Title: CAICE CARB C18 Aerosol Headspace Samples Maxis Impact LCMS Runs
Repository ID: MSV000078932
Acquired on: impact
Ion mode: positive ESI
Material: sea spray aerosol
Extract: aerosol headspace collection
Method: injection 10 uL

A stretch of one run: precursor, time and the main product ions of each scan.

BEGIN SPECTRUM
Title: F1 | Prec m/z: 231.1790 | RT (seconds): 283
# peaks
95.0857,89
105.0724,107
107.0835,117
109.0997,124
113.0590,96
119.0851,92
121.1008,209
131.0595,171
131.9743,166
132.0681,1000
132.9570,93
137.0953,336
142.9547,165
145.0765,486
146.0833,103
147.1155,104
149.1302,128
150.1367,90
161.1038,93
167.1405,147
177.1292,241
195.1387,344
END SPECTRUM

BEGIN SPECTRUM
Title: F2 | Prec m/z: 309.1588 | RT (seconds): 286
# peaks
83.0363,105
121.8827,112
124.0495,210
147.1007,179
151.0527,114
163.0777,174
176.8349,117
181.0862,416
193.0923,110
195.0645,714
195.1008,135
196.0755,107
201.1522,110
202.1529,107
203.1060,489
209.1184,149
210.0869,483
249.1115,327
251.1260,801
252.1342,217
253.1064,1000
254.1100,188
END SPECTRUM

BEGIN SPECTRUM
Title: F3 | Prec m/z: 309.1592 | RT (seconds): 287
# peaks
112.0874,108
121.0608,120
123.0452,146
124.0503,268
147.0997,127
148.9698,111
149.0953,184
153.0545,132
159.1185,157
163.0769,101
181.0842,113
194.0951,102
195.0655,288
203.1037,288
204.1089,97
209.0776,107
210.0881,347
235.0952,161
249.1107,251
251.1263,407
253.1045,1000
254.1114,152
END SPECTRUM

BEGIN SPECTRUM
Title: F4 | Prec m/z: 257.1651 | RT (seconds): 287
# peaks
98.9750,477
109.0657,430
109.0967,349
111.9821,436
123.0770,599
135.1192,628
137.0950,1000
137.1309,372
141.1120,331
148.0748,354
152.1166,354
159.1194,477
167.1140,337
171.0937,360
176.1138,343
179.1073,802
185.1104,395
195.0743,354
195.1326,686
200.0029,506
209.9774,343
211.1248,500
END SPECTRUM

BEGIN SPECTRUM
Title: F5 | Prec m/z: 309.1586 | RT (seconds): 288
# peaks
123.0371,319
123.0778,398
124.0482,487
127.1124,330
130.0619,309
135.0782,298
141.1168,1000
147.0909,534
150.0950,304
177.9422,340
179.0368,319
181.0861,471
192.0642,314
195.0644,518
203.1030,853
249.1108,461
250.1143,434
251.1317,534
253.1043,890
272.1801,319
307.1114,445
307.1643,340
END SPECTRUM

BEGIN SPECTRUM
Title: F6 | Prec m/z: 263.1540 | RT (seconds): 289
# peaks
51.0016,155
98.9757,136
107.0810,141
107.1016,143
122.0957,145
127.0518,150
129.0636,136
138.0530,200
139.0619,141
142.0798,157
145.0764,150
145.9218,136
149.9784,145
157.0341,141
166.0780,136
166.1334,141
184.1092,133
203.1043,1000
204.1069,533
205.1146,217
243.2897,164
261.1502,543
END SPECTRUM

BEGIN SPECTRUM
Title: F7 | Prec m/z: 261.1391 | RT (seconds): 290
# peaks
97.0995,57
98.9739,200
111.1000,56
116.9886,58
119.0626,98
123.0775,113
139.0033,72
142.0063,65
158.0157,65
162.0914,61
162.9905,73
163.0278,86
163.1251,59
183.1025,91
184.1074,73
194.9882,77
203.1042,1000
204.1048,144
207.1372,73
214.1532,61
242.9300,57
259.1320,74
END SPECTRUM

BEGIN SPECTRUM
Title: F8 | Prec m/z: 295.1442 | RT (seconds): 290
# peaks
98.9733,203
119.0604,120
131.9511,143
132.9627,120
139.0069,154
141.0751,176
147.0578,122
154.9106,120
182.0749,120
196.9619,122
203.0572,133
203.0845,131
216.1162,127
218.0881,131
233.1092,118
237.1104,1000
239.1217,156
241.1016,120
250.1330,120
277.1435,338
293.1395,288
293.1757,268
END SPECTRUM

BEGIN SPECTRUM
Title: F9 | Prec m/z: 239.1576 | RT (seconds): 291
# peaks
105.0685,95
119.0869,108
121.1002,119
123.0802,1000
124.0827,65
130.0777,46
133.1007,32
135.1189,31
136.0867,29
137.0951,113
138.1004,28
145.1004,124
155.0861,50
157.1016,31
159.1183,36
161.1317,29
163.1122,235
164.1154,34
170.1112,101
179.1076,88
185.1338,68
203.1439,38
END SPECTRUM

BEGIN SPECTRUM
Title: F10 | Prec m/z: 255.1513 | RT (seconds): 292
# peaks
95.0821,68
105.0681,101
119.0870,126
121.0994,70
123.0797,321
129.0685,120
131.0836,82
132.9574,59
135.0813,96
135.1136,75
137.0620,67
137.0964,1000
138.0998,93
143.0836,59
144.0931,144
145.1004,64
159.1145,159
160.1214,64
161.0995,73
173.1359,73
179.1080,575
180.1117,98
END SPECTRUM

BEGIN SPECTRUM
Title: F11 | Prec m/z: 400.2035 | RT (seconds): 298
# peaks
121.0886,277
134.0985,213
147.1013,142
148.0769,174
164.1437,141
176.1445,712
177.1493,150
194.1547,460
216.1742,223
244.1721,199
250.1838,116
262.1800,740
263.1833,296
272.2404,161
280.1932,404
281.2014,101
298.1476,322
318.2428,1000
319.2497,180
326.1419,221
327.1447,101
354.2136,190
END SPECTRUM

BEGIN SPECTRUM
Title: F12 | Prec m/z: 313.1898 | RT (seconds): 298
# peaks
98.9752,202
107.9100,205
112.1085,199
119.0410,209
121.0587,209
123.0829,411
135.0531,202
138.0952,209
141.1163,359
143.1224,205
153.0787,202
157.1040,244
181.0684,209
205.1758,199
215.0127,213
221.2123,195
222.1035,289
228.9842,195
265.2241,223
269.0768,244
271.1548,1000
301.1982,202
END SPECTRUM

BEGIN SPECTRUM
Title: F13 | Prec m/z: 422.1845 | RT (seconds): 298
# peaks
119.0453,219
120.0521,269
141.1145,1000
225.1516,158
226.1393,227
231.1075,153
232.1486,150
234.1253,148
235.1347,227
236.1623,148
237.0340,156
237.1096,219
247.1544,193
251.0840,148
252.1912,158
260.1287,153
281.2088,150
292.9927,166
305.6737,172
307.8994,150
358.2408,164
367.2427,164
END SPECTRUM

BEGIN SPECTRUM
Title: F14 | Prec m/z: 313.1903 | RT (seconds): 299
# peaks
98.9756,92
109.0679,94
112.0865,134
112.9820,92
123.0979,104
125.1026,97
132.9570,151
139.1136,90
141.1169,229
145.0799,97
175.0889,94
175.1074,110
182.0161,100
185.0246,214
195.1106,92
204.0096,107
212.2110,114
228.9180,124
271.1545,1000
272.2131,95
283.1646,110
311.1776,115
END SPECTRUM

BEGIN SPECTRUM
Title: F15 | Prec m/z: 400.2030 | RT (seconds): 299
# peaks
46.9807,172
121.0877,215
122.0959,206
141.1159,251
176.1437,463
190.1583,178
194.1553,446
209.1054,218
216.1714,226
226.1464,181
244.1754,274
255.1622,189
256.1701,266
262.1812,1000
290.2523,169
295.1910,237
298.1502,266
299.1610,189
300.2293,189
318.2406,531
319.9879,186
326.1439,254
END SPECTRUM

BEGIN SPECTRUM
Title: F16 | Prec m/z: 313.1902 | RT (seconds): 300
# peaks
93.0855,127
95.1072,116
98.9735,157
123.0806,134
131.0424,132
131.9563,132
132.9670,123
133.1004,197
135.0993,119
137.0991,116
141.1145,257
149.0590,125
165.0613,132
169.0226,116
170.0913,141
179.1673,127
207.1631,127
209.0938,125
210.1210,130
243.0945,132
271.1542,1000
272.1574,304
END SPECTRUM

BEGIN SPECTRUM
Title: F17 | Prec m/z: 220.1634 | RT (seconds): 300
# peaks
96.0825,164
98.9756,210
107.0878,163
110.0962,536
117.0690,205
119.0861,141
122.0932,146
123.0802,309
129.0680,161
134.0975,253
136.1102,158
141.0699,139
142.0761,231
143.0844,309
157.1029,212
159.1167,159
174.1265,302
185.1329,378
192.1410,149
202.1612,1000
203.1428,361
203.1642,132
END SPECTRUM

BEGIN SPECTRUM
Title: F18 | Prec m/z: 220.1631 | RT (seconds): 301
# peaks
95.0838,97
98.9732,103
110.0960,401
117.0720,152
118.0731,113
119.0818,141
122.0936,109
123.0768,134
123.1009,105
125.0959,100
129.0639,121
131.0831,109
133.1026,93
134.0965,127
143.0853,177
145.0948,123
174.1315,177
175.1462,210
185.1334,382
202.1610,1000
203.1461,154
203.1563,157
END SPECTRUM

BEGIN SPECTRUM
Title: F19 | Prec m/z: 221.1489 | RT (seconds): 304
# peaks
92.0548,137
98.9733,147
105.0672,430
116.9565,137
119.0857,137
122.0937,147
123.0810,329
128.0613,370
130.0783,750
133.0995,203
133.9300,139
134.1039,177
143.0877,291
145.1007,1000
160.1160,152
163.1157,200
163.9875,167
164.1124,142
173.1158,139
191.0845,149
202.1639,205
203.1428,195
END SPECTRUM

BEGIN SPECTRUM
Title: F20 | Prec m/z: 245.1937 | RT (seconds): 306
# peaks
98.9801,97
109.0637,148
111.0397,102
119.0590,203
121.1046,95
125.0959,103
128.0311,107
131.0605,130
132.0679,1000
133.0740,130
133.0993,166
135.1155,146
137.1014,93
142.1249,98
145.0747,362
151.1154,172
159.0291,92
159.0987,172
169.0877,125
173.1288,92
207.0642,138
214.0777,102
END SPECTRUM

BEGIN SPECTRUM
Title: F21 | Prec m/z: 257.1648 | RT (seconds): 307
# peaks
98.9762,834
109.0678,383
109.1042,377
121.1009,852
123.0794,1000
123.1130,463
131.0834,562
131.9502,432
135.1108,358
137.0956,488
139.0724,370
142.1223,586
142.9565,778
145.1086,432
157.0790,525
158.0121,556
159.1150,568
171.0991,469
173.1037,685
179.1084,432
183.0980,549
223.1360,395
END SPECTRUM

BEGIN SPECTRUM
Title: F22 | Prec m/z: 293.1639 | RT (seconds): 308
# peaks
62.9766,206
114.9447,375
121.0827,270
122.0738,230
123.0747,246
130.0392,222
131.9510,315
131.9725,339
152.0857,226
160.1229,214
161.1018,363
172.9753,581
173.9616,544
173.9845,564
179.0671,254
179.1140,306
190.9899,399
235.0958,218
237.1118,1000
238.1157,335
277.1433,210
279.1465,274
END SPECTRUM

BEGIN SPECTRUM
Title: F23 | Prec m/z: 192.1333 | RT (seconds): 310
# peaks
78.9523,34
90.8844,31
91.0531,291
92.0565,39
98.9796,30
100.0727,44
101.9600,28
107.0695,59
116.0420,31
118.0661,92
119.0486,1000
120.0517,121
121.0522,28
129.0682,32
132.9604,55
134.0613,43
134.0910,45
147.9273,28
149.0796,29
150.0899,40
151.0956,34
167.9866,31
END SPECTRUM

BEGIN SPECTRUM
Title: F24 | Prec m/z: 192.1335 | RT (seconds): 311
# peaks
58.9858,11
91.0530,354
91.9475,11
92.0551,28
94.0185,11
98.9774,11
99.8804,11
117.1265,11
118.0653,72
119.0490,1000
120.0519,116
130.0666,10
134.0567,12
162.0959,10
162.1212,10
167.0384,11
176.1082,21
179.0078,11
END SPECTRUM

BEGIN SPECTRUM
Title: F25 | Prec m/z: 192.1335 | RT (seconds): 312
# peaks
91.0528,349
92.0580,60
98.9770,21
100.0742,35
103.0494,20
105.8807,20
106.0649,35
118.0642,70
118.9955,24
119.0489,1000
119.0916,26
120.0517,87
120.0892,22
121.0500,30
121.0922,24
133.9684,23
134.0579,24
149.0858,35
150.0897,53
160.0993,26
174.0966,23
190.0907,21
END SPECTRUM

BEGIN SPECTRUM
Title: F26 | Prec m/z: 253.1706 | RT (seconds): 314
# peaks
91.0550,335
97.0641,463
100.9523,353
115.0542,341
117.0745,312
121.0715,312
123.0792,1000
127.1055,324
129.0690,717
133.0818,387
138.0838,422
143.0862,370
144.1023,364
149.0296,312
149.9584,358
167.1068,549
177.1277,543
179.1051,335
181.0779,330
214.1268,324
233.1504,324
235.1087,335
END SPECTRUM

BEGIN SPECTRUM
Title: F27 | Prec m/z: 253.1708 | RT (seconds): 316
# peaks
95.0489,399
95.0857,1000
105.0636,399
109.0968,368
119.0474,383
119.0824,368
123.0772,744
123.0998,459
133.1006,459
139.0431,413
139.0783,399
144.0922,399
145.1045,399
149.1341,376
157.0809,436
159.1177,609
173.1286,383
177.1260,564
179.1067,774
196.1088,383
214.1212,451
236.1009,376
END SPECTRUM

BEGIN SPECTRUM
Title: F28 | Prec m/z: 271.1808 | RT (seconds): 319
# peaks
107.0862,885
111.0481,522
114.0987,495
121.1013,805
123.0802,841
124.1214,610
125.0985,434
135.0783,478
137.0930,1000
138.0648,504
145.0991,513
147.0845,557
153.1022,885
154.0973,584
165.1022,469
166.1259,717
175.1104,522
177.1051,469
179.1552,495
193.0882,460
209.1568,690
219.1449,460
END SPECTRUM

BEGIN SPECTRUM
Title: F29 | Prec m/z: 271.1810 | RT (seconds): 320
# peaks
99.0770,480
109.0975,837
119.0934,480
121.0622,723
123.0788,496
127.0741,496
129.0675,496
131.0618,447
132.0878,488
137.0949,1000
138.0942,480
141.0889,528
148.1088,439
149.1343,707
157.0665,447
159.1154,675
160.1394,439
162.1311,512
177.1286,910
179.1076,666
195.1395,910
211.1326,813
END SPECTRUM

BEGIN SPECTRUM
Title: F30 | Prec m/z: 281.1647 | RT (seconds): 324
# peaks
57.8879,137
105.0715,121
119.0667,109
120.0888,103
123.0783,291
123.1260,97
132.8753,101
139.0850,135
139.1108,101
143.0792,103
145.1034,123
148.1059,129
149.0233,164
171.0645,1000
172.0678,109
181.9565,99
185.0733,125
196.1335,101
225.1151,123
232.1055,99
241.0981,101
263.1805,99
END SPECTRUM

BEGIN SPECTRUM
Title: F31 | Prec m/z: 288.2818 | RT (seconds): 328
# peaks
98.0718,184
106.0851,1000
121.1088,367
133.0979,180
136.0868,187
139.0945,194
145.1060,194
147.1155,180
149.9633,272
159.0990,216
161.0943,180
169.0880,293
176.0186,177
181.1260,187
186.9720,184
187.0047,209
207.0940,177
209.1107,205
212.2366,205
217.0964,205
253.1422,180
270.2788,180
END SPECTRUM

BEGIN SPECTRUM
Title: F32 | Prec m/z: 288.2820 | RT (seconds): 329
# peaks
98.9740,301
100.1190,242
106.0841,1000
107.0901,242
109.1051,402
109.1342,247
113.9648,270
114.9626,301
115.0650,242
125.0985,265
129.9643,324
139.0759,384
139.1111,402
153.0901,265
157.0016,292
161.1287,247
169.0851,247
198.1358,333
205.0958,274
226.1521,256
226.2567,274
269.0265,247
END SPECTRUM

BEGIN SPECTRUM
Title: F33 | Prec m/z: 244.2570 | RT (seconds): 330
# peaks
93.0546,594
97.9897,624
98.9750,703
98.9799,495
109.1007,515
121.1004,911
123.0776,1000
124.0790,505
127.1122,495
132.0674,535
133.1024,545
147.1275,565
169.0889,812
173.1431,535
174.0533,535
178.9753,495
183.1092,525
192.1383,495
197.1152,594
206.0736,584
219.0934,555
231.9937,535
END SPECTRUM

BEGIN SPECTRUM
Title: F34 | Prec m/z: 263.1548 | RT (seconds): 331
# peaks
92.8704,163
98.9761,163
109.1007,176
116.9259,166
126.0381,183
143.0553,180
147.1279,173
148.9711,176
149.0876,186
161.1420,166
162.0293,176
163.0155,176
163.1247,210
166.1252,170
169.0058,170
201.1163,176
203.0961,173
205.1187,1000
206.1324,220
225.1120,180
249.0202,186
249.1019,180
END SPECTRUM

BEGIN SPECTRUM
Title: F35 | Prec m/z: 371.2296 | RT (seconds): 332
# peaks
98.9817,472
116.0695,509
119.0573,519
126.9282,481
133.0747,538
141.1122,509
147.1177,481
183.0820,472
191.0535,698
192.1022,491
207.0908,519
241.1517,500
249.1148,765
265.1390,472
267.1254,783
272.1235,519
286.1327,660
311.1127,765
329.1861,1000
330.1917,509
333.1820,670
345.1202,500
END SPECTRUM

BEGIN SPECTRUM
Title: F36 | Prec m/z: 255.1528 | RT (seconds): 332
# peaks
95.0832,168
107.0851,348
109.1001,907
111.0808,247
119.0869,119
121.1028,182
123.0791,185
123.1150,292
125.0952,281
133.1012,160
135.0789,238
135.1202,119
137.0941,436
139.0759,583
149.1323,738
151.1478,578
153.0921,127
165.1311,116
167.1430,635
168.1489,221
187.1454,119
195.1385,1000
END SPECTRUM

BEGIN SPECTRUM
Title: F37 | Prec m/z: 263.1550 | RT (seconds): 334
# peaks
102.9764,584
103.0087,641
103.9697,573
110.1044,562
123.0790,551
125.0267,528
129.0725,607
133.1002,584
135.0542,742
136.1133,607
141.9753,573
145.0341,607
147.1164,551
160.0410,573
162.9993,1000
163.0439,584
175.0149,573
176.1480,630
186.0948,540
202.0795,562
223.0881,663
253.1611,708
END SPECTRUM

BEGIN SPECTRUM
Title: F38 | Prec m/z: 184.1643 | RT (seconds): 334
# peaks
81.9074,571
94.0722,469
100.1118,1000
101.9799,459
104.9860,449
105.0677,449
105.1410,459
107.8519,480
110.0939,490
110.1085,510
112.0714,837
112.1083,459
113.1276,510
129.0409,449
131.0638,653
139.1133,551
141.0622,592
149.1389,602
152.0428,480
156.0809,490
164.0381,490
168.9905,490
END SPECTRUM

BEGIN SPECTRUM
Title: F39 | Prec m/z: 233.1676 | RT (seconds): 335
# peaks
98.9744,121
109.0986,223
112.9543,121
113.0515,139
113.9591,134
128.0691,123
129.0839,126
131.9497,123
131.9738,325
133.9573,157
133.9749,202
134.9812,131
141.9705,152
148.9762,171
171.1373,1000
172.1509,126
172.9820,144
173.9839,129
189.1210,131
191.9813,139
194.9575,126
216.1423,126
END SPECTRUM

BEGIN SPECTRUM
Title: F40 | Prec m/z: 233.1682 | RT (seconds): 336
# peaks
99.1125,120
99.9735,120
101.0622,140
107.0809,145
113.9695,220
131.9682,127
134.9534,135
143.9679,130
148.9835,132
152.1532,132
155.0813,120
155.1036,142
155.9741,122
157.0987,135
159.1116,147
160.1115,140
163.1478,137
170.9323,132
171.1364,1000
173.0892,145
176.9935,162
204.0887,135
END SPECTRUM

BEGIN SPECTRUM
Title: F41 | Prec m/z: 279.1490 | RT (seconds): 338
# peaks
98.9731,115
101.0620,101
130.9634,88
134.0928,90
137.0520,83
138.9794,82
139.0825,90
139.1154,86
156.0584,94
165.0847,117
171.1381,1000
172.1399,302
173.1333,179
174.9672,82
176.0231,142
180.0247,90
180.0967,83
195.0015,171
237.9064,83
239.1011,94
277.1370,117
277.1822,195
END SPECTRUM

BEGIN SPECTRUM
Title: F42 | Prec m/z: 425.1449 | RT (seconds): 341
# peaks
119.0460,903
121.0599,527
123.1125,570
136.1129,559
138.0921,613
141.1109,570
150.0286,570
178.0184,688
221.1018,559
227.0133,537
231.1276,634
235.1095,699
254.1073,537
281.9998,537
287.1188,871
289.0967,1000
289.1779,527
308.1247,591
325.0897,527
327.0467,548
366.1595,527
407.1437,559
END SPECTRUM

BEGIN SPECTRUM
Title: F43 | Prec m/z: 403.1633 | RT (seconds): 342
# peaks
119.0486,1000
123.0772,133
130.0001,138
153.0839,131
164.0401,150
175.0148,133
175.0354,152
179.1115,141
245.0568,138
251.0859,131
258.1172,131
261.2131,219
265.1078,181
275.0703,157
276.0705,133
283.1278,150
289.2112,205
301.1310,131
331.1327,262
341.1856,143
363.1368,219
403.1587,133
END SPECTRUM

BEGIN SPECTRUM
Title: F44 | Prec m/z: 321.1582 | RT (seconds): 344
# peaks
100.0768,106
107.0848,102
110.0311,136
124.0788,106
131.9552,206
133.0987,204
143.9700,122
147.1128,182
151.9886,112
157.0286,200
166.0970,104
171.1218,106
181.0989,110
201.0023,170
202.9875,114
203.1033,472
213.1643,170
217.1927,114
261.1479,1000
262.1514,150
305.2195,116
319.1832,180
END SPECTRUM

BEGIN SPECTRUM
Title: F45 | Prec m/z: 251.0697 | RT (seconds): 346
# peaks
93.9909,164
107.0819,212
109.0610,136
110.0998,144
122.0776,144
131.9769,151
132.9527,154
132.9563,139
135.0790,277
140.0008,141
148.9756,227
149.0206,1000
149.0893,141
150.0260,139
169.0066,164
173.1121,139
176.9978,191
178.9800,144
190.9837,302
195.0129,378
196.9705,141
217.1659,149
END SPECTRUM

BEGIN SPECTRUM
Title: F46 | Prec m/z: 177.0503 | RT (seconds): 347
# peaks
48.0595,24
50.9815,24
93.0318,74
99.0666,33
107.0805,27
111.0450,29
118.0768,26
121.0262,240
129.9661,30
130.0772,30
131.0637,51
132.0665,154
137.0965,48
141.0546,33
144.0916,31
145.0710,34
146.0769,25
148.9638,25
149.0227,1000
150.0272,99
151.0263,25
175.1191,134
END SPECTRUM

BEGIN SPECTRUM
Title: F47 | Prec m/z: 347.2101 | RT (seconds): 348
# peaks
86.9853,532
121.0691,444
122.0140,395
123.0861,444
159.0861,387
174.0188,379
193.0209,444
218.1255,444
219.0134,395
228.0603,411
235.1051,379
246.0759,379
249.0797,1000
249.1079,419
249.1424,387
273.1050,411
289.1462,686
291.1595,403
293.0221,403
306.2358,419
319.1581,379
333.2325,371
END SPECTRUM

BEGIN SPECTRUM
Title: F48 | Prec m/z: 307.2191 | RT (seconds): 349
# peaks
105.0700,379
107.0835,264
109.0646,218
119.0471,146
119.0850,294
121.0648,181
121.0990,162
131.0841,146
133.1019,204
135.0793,212
137.0972,148
149.0246,369
149.0940,204
161.1307,182
163.1129,175
165.1279,382
173.1294,204
177.1264,287
251.1622,209
261.2179,372
289.2172,1000
290.2184,185
END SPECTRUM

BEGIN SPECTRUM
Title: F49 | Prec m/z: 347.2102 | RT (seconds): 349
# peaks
113.0978,736
113.9729,809
143.0029,809
162.8124,662
193.0846,809
202.1272,662
203.0612,721
212.0957,677
217.0052,662
221.1169,721
222.0908,736
246.8971,706
255.1164,824
265.1454,765
273.1413,779
274.1479,750
287.1696,794
291.1686,662
307.1729,1000
307.2147,721
327.2269,662
345.2106,721
END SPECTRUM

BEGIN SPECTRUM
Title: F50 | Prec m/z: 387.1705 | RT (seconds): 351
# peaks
78.9307,12
91.0509,31
92.0537,13
93.0683,38
99.0430,11
103.0536,68
105.0687,1000
106.0717,106
111.0424,33
119.0481,31
121.0634,214
122.0661,30
123.0750,13
129.0535,11
143.0812,12
147.0648,20
END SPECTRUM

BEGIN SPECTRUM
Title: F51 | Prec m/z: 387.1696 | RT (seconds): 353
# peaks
91.0516,55
93.0652,53
98.9739,49
103.0522,128
105.0689,1000
106.0730,97
111.0449,40
119.0524,59
121.0639,254
124.9685,33
124.9952,34
131.0825,34
140.1092,32
141.1185,33
159.8293,70
173.0678,33
187.0477,53
225.0759,33
234.0968,32
249.2020,32
296.1894,33
385.2562,42
END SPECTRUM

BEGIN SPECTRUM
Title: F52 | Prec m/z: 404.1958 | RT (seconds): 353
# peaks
91.0507,134
93.0668,82
97.1031,60
99.0397,87
103.0526,148
105.0683,1000
106.0725,118
111.0424,157
115.0603,57
119.0500,115
120.0515,71
121.0637,875
122.0659,80
129.0520,152
131.0827,82
132.0876,57
147.0661,177
226.0613,57
253.1841,60
261.2188,98
267.1217,117
387.1768,99
END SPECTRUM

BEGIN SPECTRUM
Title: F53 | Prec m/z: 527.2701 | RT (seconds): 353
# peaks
83.0558,23
98.0700,48
105.0718,38
112.0852,205
119.0458,27
121.0650,36
141.1131,1000
142.1158,159
143.1243,47
218.0285,25
260.1306,23
265.1060,33
267.1696,20
305.1301,28
307.1795,41
309.1581,24
346.1235,27
348.1075,21
385.1715,21
387.1861,32
402.1277,23
428.2010,65
END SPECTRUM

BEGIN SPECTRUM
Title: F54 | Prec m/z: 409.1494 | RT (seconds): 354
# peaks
100.9740,783
105.0692,743
112.0827,716
112.1122,648
119.0621,662
125.0975,716
131.0042,716
131.0657,662
141.1105,783
149.1311,757
155.0140,757
171.1190,662
219.0398,648
229.0854,1000
254.1644,662
265.0759,946
276.1567,662
277.0089,811
306.1731,986
368.8852,743
374.3401,851
406.2364,676
END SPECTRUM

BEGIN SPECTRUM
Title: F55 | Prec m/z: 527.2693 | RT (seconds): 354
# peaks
60.0056,112
112.0848,283
135.1171,106
137.1101,102
141.1129,1000
142.1160,168
159.0760,113
207.0476,106
233.9508,176
237.1156,143
249.1423,99
259.0861,99
281.1689,112
284.1042,101
309.1672,99
317.1666,132
318.1777,102
319.1899,132
384.1375,113
385.1530,234
386.1747,104
389.0444,102
END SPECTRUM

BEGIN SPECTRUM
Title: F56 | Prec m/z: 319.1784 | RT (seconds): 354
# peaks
98.9756,185
109.0590,147
109.0985,173
123.0816,187
131.9711,153
134.0789,156
135.0894,161
163.0838,153
179.0664,231
182.9769,147
193.0319,170
195.1040,156
203.1011,363
217.0544,159
223.0696,150
224.1550,150
235.0592,159
235.1690,153
243.1398,187
261.1443,1000
291.1222,164
317.1787,334
END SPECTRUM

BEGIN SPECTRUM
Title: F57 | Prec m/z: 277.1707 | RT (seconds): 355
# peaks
97.9908,131
98.9731,719
111.0472,126
130.0795,126
131.9483,134
135.9668,150
144.9523,126
144.9930,139
147.0813,160
158.0128,1000
168.0916,183
176.0205,371
177.0338,150
186.0997,131
192.0661,139
213.0537,162
215.1517,139
219.0986,134
221.0805,209
235.1692,302
239.1101,142
243.1708,139
END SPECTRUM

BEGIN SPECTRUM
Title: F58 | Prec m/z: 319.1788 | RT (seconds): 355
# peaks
113.0766,91
122.1085,91
123.0805,174
130.0183,103
142.9592,129
143.0528,94
150.0928,108
167.0620,94
169.0858,92
171.1087,92
190.9864,134
198.9964,192
200.0626,94
203.1048,394
214.1350,92
261.1466,1000
261.1849,112
262.1506,122
289.1713,92
300.1556,98
317.1386,152
317.1739,370
END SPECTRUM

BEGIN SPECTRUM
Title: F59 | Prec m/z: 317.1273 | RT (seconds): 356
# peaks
95.0816,243
98.9770,235
113.0599,226
123.0796,329
139.9328,243
144.0894,218
147.9655,222
163.1105,436
164.1141,333
178.9829,218
179.0654,255
180.1426,206
198.1632,325
198.9967,230
203.1033,839
204.1082,239
214.1263,243
217.0081,243
239.2026,235
258.0950,251
261.1508,1000
262.1494,354
END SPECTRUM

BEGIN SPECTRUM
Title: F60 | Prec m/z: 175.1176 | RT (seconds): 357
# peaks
87.9338,86
97.9872,76
98.9756,193
100.9381,73
113.9963,82
130.0229,99
130.0637,61
130.9657,101
131.0544,189
131.0772,80
132.0679,1000
132.9921,82
133.0763,332
134.0652,74
139.9846,80
145.0741,342
146.0847,109
149.0223,214
158.0911,65
159.1112,78
164.1065,78
173.1752,63
END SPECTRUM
